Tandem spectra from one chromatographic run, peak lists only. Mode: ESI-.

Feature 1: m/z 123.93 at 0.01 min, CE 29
mass,RelativeIntensity
61.80,999
78.64,91
79.70,801
104.76,86
123.82,454

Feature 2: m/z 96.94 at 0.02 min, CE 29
mass,RelativeIntensity
52.73,28
96.70,999

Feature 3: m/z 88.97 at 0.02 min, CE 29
mass,RelativeIntensity
87.93,110
88.77,999

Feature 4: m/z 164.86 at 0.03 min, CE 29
mass,RelativeIntensity
59.73,103
73.68,435
74.76,162
92.92,208
100.89,157
101.81,999
102.76,263
105.75,116
119.98,185
120.94,373
131.86,121
132.89,421
133.84,107
135.86,555
136.79,971
146.97,193
148.75,834
164.90,396

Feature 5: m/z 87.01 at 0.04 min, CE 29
mass,RelativeIntensity
85.80,78
86.64,999

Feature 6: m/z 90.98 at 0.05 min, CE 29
mass,RelativeIntensity
70.70,11
88.85,12
90.72,999

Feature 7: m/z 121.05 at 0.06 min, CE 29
mass,RelativeIntensity
60.87,16
72.98,7
91.72,35
92.95,113
100.72,18
102.87,28
120.83,999

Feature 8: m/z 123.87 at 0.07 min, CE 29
mass,RelativeIntensity
61.58,999
79.16,366
79.82,335
104.89,52
123.77,311

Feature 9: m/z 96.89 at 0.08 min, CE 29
mass,RelativeIntensity
52.78,37
96.67,999

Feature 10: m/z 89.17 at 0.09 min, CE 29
mass,RelativeIntensity
70.96,1
88.86,999

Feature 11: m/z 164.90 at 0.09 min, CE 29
mass,RelativeIntensity
59.77,83
73.77,157
74.80,117
100.96,125
101.86,938
102.90,185
115.03,74
120.96,367
131.85,92
132.90,197
133.97,75
135.74,329
136.85,999
145.81,97
147.04,137
148.83,614
149.91,110
164.96,224

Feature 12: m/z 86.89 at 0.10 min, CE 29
mass,RelativeIntensity
85.84,79
86.78,999

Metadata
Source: Nicotiana tabacum
Sample: method: LC-MS negative ion mode, Thermo LTQ; material: leaf; strain: White Burley
Title: M-CMV infected Nicotiana tabacum
